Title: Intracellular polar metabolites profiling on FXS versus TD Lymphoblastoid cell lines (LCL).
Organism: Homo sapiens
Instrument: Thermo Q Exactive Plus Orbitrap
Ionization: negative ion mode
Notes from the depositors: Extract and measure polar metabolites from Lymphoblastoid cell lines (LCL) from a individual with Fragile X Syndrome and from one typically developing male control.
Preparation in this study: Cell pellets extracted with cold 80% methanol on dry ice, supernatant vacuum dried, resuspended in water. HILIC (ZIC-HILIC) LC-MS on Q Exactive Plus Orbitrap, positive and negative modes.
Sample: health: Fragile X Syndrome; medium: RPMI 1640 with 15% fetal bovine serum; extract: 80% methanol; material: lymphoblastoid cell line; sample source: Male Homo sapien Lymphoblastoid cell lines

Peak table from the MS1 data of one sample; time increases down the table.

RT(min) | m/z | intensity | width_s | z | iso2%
3.65 | 204.088 | 8.1e4 | 7 | - | -
3.65 | 179.057 | 8.1e4 | 9 | - | -
3.65 | 148.062 | 8.0e4 | 6 | - | -
3.65 | 203.001 | 7.8e4 | 10 | - | -
3.65 | 100.998 | 7.7e4 | 13 | - | -
3.65 | 162.030 | 7.5e4 | 20 | - | -
3.65 | 200.057 | 7.4e4 | 26 | - | -
3.65 | 117.020 | 7.3e4 | 16 | - | -
3.65 | 89.013 | 7.3e4 | 19 | - | -
3.65 | 203.057 | 7.2e4 | 64 | - | -
3.65 | 93.044 | 7.0e4 | 17 | - | -
3.65 | 211.073 | 6.7e4 | 7 | - | -
3.65 | 155.035 | 6.6e4 | 6 | - | -
3.65 | 137.046 | 6.6e4 | 17 | - | -
3.65 | 193.072 | 6.5e4 | 17 | - | -
3.65 | 84.019 | 6.4e4 | 19 | - | -
3.65 | 84.027 | 6.3e4 | 43 | - | -
3.65 | 199.073 | 6.3e4 | 7 | - | -
3.65 | 151.061 | 6.2e4 | 10 | - | -
3.65 | 94.040 | 5.5e4 | 13 | - | -
3.65 | 142.040 | 5.5e4 | 22 | - | -
3.65 | 149.054 | 5.4e4 | 17 | - | -
3.65 | 141.029 | 5.0e4 | 38 | - | -
3.65 | 176.082 | 4.9e4 | 23 | - | -
3.65 | 106.044 | 4.8e4 | 7 | - | -
3.65 | 218.104 | 4.5e4 | 15 | - | -
3.65 | 147.055 | 4.3e4 | 9 | - | -
3.65 | 106.036 | 4.3e4 | 15 | - | -
3.65 | 180.041 | 4.2e4 | 9 | - | -
3.65 | 170.046 | 4.0e4 | 9 | - | -
3.65 | 96.044 | 3.9e4 | 28 | - | -
3.65 | 189.041 | 3.9e4 | 16 | - | -
3.65 | 220.084 | 3.9e4 | 7 | - | -
3.65 | 108.044 | 3.8e4 | 52 | - | -
3.65 | 154.983 | 3.8e4 | 39 | - | -
3.68 | 166.061 | 1.3e5 | 12 | - | -
3.68 | 200.094 | 1.2e5 | 19 | - | -
3.68 | 156.056 | 8.4e4 | 20 | - | -
3.68 | 135.019 | 8.3e4 | 7 | - | -
3.68 | 196.062 | 7.4e4 | 29 | - | -
3.68 | 176.057 | 6.5e4 | 15 | - | -
3.68 | 158.035 | 6.5e4 | 16 | - | -
3.68 | 108.032 | 5.7e4 | 6 | - | -
3.68 | 169.051 | 5.5e4 | 23 | - | -
3.68 | 149.035 | 5.4e4 | 7 | - | -
3.68 | 217.072 | 4.6e4 | 49 | - | -
3.68 | 185.111 | 4.6e4 | 55 | - | -
3.68 | 126.030 | 4.6e4 | 10 | - | -
3.68 | 135.038 | 4.4e4 | 9 | - | -
3.68 | 95.060 | 4.4e4 | 10 | - | -
3.68 | 117.045 | 4.2e4 | 9 | - | -
3.68 | 112.003 | 4.0e4 | 20 | - | -
3.70 | 85.028 | 3.8e5 | 28 | - | -
3.70 | 168.049 | 4.7e4 | 100 | - | -
3.70 | 125.023 | 4.2e4 | 46 | - | -
3.70 | 139.006 | 3.7e4 | 42 | - | -
3.73 | 133.991 | 4.0e5 | 15 | - | -
3.73 | 168.066 | 2.7e5 | 15 | - | -
3.73 | 144.974 | 4.2e4 | 67 | - | -
3.75 | 191.082 | 1.1e5 | 17 | - | -
3.75 | 172.957 | 6.3e4 | 52 | - | -
3.75 | 177.022 | 6.3e4 | 13 | - | -
3.75 | 204.913 | 4.9e4 | 39 | - | -
3.77 | 162.959 | 1.3e5 | 70 | - | -
3.80 | 155.070 | 1.7e5 | 13 | - | -
3.80 | 154.063 | 9.4e4 | 10 | - | -
3.82 | 99.080 | 7.7e4 | 386 | - | -
3.82 | 228.932 | 7.6e4 | 52 | - | -
3.82 | 96.976 | 4.6e4 | 81 | - | -
3.82 | 111.008 | 3.9e4 | 33 | - | -
3.85 | 206.046 | 6.0e4 | 65 | - | -
3.87 | 116.927 | 3.9e5 | 19 | - | -
3.87 | 143.034 | 4.7e4 | 19 | - | -
3.87 | 156.066 | 4.1e4 | 26 | - | -
3.89 | 136.050 | 3.7e5 | 13 | - | -
3.89 | 194.905 | 8.1e4 | 65 | - | -
3.89 | 145.013 | 5.2e4 | 10 | - | -
3.89 | 83.012 | 3.7e4 | 32 | - | -
3.92 | 107.036 | 5.6e4 | 13 | - | -
3.92 | 146.965 | 4.6e4 | 30 | - | -
3.94 | 132.867 | 2.3e5 | 39 | - | -
3.94 | 185.012 | 1.0e5 | 14 | - | -
3.97 | 136.990 | 3.9e5 | 13 | - | -
3.97 | 256.003 | 3.0e5 | 13 | - | -
3.99 | 176.046 | 1.1e5 | 29 | - | -
3.99 | 229.144 | 5.3e4 | 21 | - | -
4.02 | 192.033 | 3.0e5 | 16 | - | -
4.02 | 179.034 | 6.2e4 | 13 | - | -
4.02 | 305.079 | 5.9e4 | 8 | - | -
4.02 | 189.041 | 4.2e4 | 14 | - | -
4.04 | 174.066 | 1.0e5 | 19 | - | -
4.04 | 162.022 | 6.7e4 | 14 | - | -
4.04 | 139.014 | 5.6e4 | 14 | - | -
4.04 | 149.035 | 5.0e4 | 13 | - | -
4.04 | 244.084 | 4.9e4 | 4 | - | -
4.04 | 148.062 | 4.7e4 | 14 | - | -
4.04 | 207.088 | 4.5e4 | 9 | - | -
4.04 | 251.105 | 4.3e4 | 6 | - | -
4.04 | 207.139 | 4.2e4 | 23 | - | -
4.04 | 246.100 | 3.9e4 | 7 | - | -
4.04 | 366.058 | 3.9e4 | 9 | - | -
4.04 | 326.066 | 5.7e4 | 10 | - | -
4.06 | 138.066 | 1.7e5 | 7 | - | -
4.06 | 76.987 | 9.3e4 | 17 | - | -
4.06 | 155.045 | 3.8e4 | 39 | - | -
4.09 | 80.964 | 2.7e5 | 7 | - | -
4.09 | 79.955 | 8.4e4 | 7 | - | -
4.09 | 487.199 | 5.2e4 | 9 | - | -
4.09 | 104.024 | 4.9e4 | 10 | - | -
4.09 | 92.032 | 4.1e4 | 37 | - | -
4.09 | 503.185 | 3.9e4 | 9 | 1 | -
4.09 | 394.067 | 3.8e4 | 13 | - | -
4.11 | 115.039 | 3.9e5 | 43 | - | -
4.11 | 134.046 | 2.3e5 | 24 | - | -
4.11 | 228.089 | 1.1e5 | 10 | - | -
4.11 | 242.105 | 6.9e4 | 3 | - | -
4.11 | 240.089 | 4.6e4 | 16 | - | -
4.11 | 289.102 | 4.5e4 | 16 | - | -
4.11 | 165.018 | 4.3e4 | 75 | - | -
4.11 | 149.054 | 4.1e4 | 29 | - | -
4.14 | 113.096 | 4.0e4 | 9 | - | -
4.16 | 283.097 | 8.3e4 | 17 | 1 | -
4.16 | 229.084 | 6.1e4 | 7 | - | -
4.16 | 225.796 | 4.4e4 | 81 | - | -
4.16 | 181.086 | 4.2e4 | 11 | - | -
4.16 | 144.066 | 4.0e4 | 11 | - | -
4.16 | 200.002 | 4.0e4 | 10 | - | -
4.16 | 320.027 | 4.2e4 | 20 | - | -
4.18 | 79.955 | 2.3e5 | 20 | - | -
4.18 | 163.039 | 1.5e5 | 16 | - | -
4.19 | 463.192 | 3.5e5 | 28 | - | -
4.21 | 220.110 | 2.3e5 | 5 | 1 | -
4.21 | 219.995 | 7.5e4 | 11 | - | -
4.21 | 220.146 | 5.4e4 | 9 | - | -
4.21 | 220.073 | 5.2e4 | 4 | - | -
4.21 | 662.319 | 5.1e4 | 13 | - | -
4.23 | 155.045 | 4.2e4 | 7 | - | -
4.23 | 189.033 | 3.9e4 | 6 | - | -
4.25 | 87.007 | 3.5e5 | 13 | - | -
4.25 | 136.050 | 3.3e5 | 6 | - | -
4.25 | 80.964 | 2.8e5 | 4 | - | -
4.25 | 138.066 | 2.4e5 | 9 | - | -
4.25 | 201.088 | 7.9e4 | 21 | - | -
4.25 | 178.061 | 6.3e4 | 9 | - | -
4.25 | 176.057 | 5.6e4 | 21 | - | -
4.25 | 151.062 | 5.5e4 | 9 | - | -
4.25 | 199.062 | 4.6e4 | 7 | - | -
4.25 | 173.117 | 4.3e4 | 55 | - | -
4.25 | 123.030 | 4.2e4 | 16 | - | -
4.25 | 219.088 | 3.8e4 | 7 | - | -
4.26 | 304.084 | 1.3e5 | 30 | 1 | -
4.26 | 431.189 | 8.7e4 | 29 | 1 | -
4.28 | 220.092 | 2.8e5 | 10 | - | -
4.28 | 220.115 | 1.3e5 | 12 | - | -
4.28 | 464.195 | 8.2e4 | 26 | - | -
4.28 | 220.079 | 7.1e4 | 6 | - | -
4.28 | 148.062 | 4.9e4 | 6 | - | -
4.28 | 223.108 | 4.4e4 | 20 | - | -
4.28 | 185.012 | 4.0e4 | 14 | - | -
4.28 | 83.012 | 3.8e4 | 10 | - | -
4.28 | 84.019 | 3.8e4 | 20 | - | -
4.28 | 260.094 | 2.3e5 | 32 | - | -
4.30 | 160.061 | 1.8e5 | 21 | - | -
4.30 | 132.011 | 1.1e5 | 14 | - | -
4.30 | 220.067 | 8.1e4 | 6 | - | -
4.30 | 220.204 | 7.0e4 | 5 | - | -
4.30 | 185.111 | 4.1e4 | 7 | - | -
4.30 | 151.039 | 3.7e4 | 13 | - | -
4.33 | 220.090 | 3.0e5 | 14 | - | -
4.33 | 334.080 | 1.1e5 | 10 | 1 | -
4.33 | 110.970 | 7.6e4 | 6 | - | -
4.35 | 111.974 | 1.1e5 | 11 | - | -
4.35 | 79.956 | 9.4e4 | 19 | - | -
4.35 | 156.056 | 6.3e4 | 17 | - | -
4.35 | 220.207 | 5.9e4 | 4 | - | -
4.35 | 220.136 | 4.6e4 | 7 | - | -
4.35 | 165.018 | 4.4e4 | 17 | - | -
4.35 | 156.110 | 4.4e4 | 69 | - | -
4.35 | 149.035 | 4.3e4 | 16 | - | -
4.35 | 220.057 | 4.2e4 | 9 | - | -
4.35 | 218.068 | 4.2e4 | 10 | - | -
4.35 | 140.071 | 3.7e4 | 14 | - | -
4.37 | 95.951 | 1.4e5 | 11 | - | -
4.37 | 155.001 | 1.0e5 | 17 | - | -
4.37 | 211.134 | 3.8e4 | 11 | - | -
4.37 | 139.075 | 3.8e4 | 11 | - | -
4.38 | 333.088 | 9.9e4 | 11 | - | -
4.40 | 354.066 | 9.2e4 | 14 | - | -
4.40 | 144.029 | 6.1e4 | 14 | - | -
4.42 | 138.066 | 2.1e5 | 12 | - | -
4.42 | 138.030 | 1.4e5 | 50 | - | -
4.42 | 146.081 | 8.5e4 | 17 | - | -
4.42 | 125.023 | 5.5e4 | 56 | - | -
4.42 | 183.138 | 4.7e4 | 37 | - | -
4.42 | 109.003 | 4.5e4 | 7 | - | -
4.42 | 122.071 | 4.0e4 | 20 | - | -
4.42 | 244.941 | 3.9e4 | 10 | - | -
4.42 | 95.060 | 3.8e4 | 23 | - | -
4.44 | 80.964 | 2.9e5 | 71 | - | -
4.44 | 213.077 | 5.2e4 | 56 | - | -
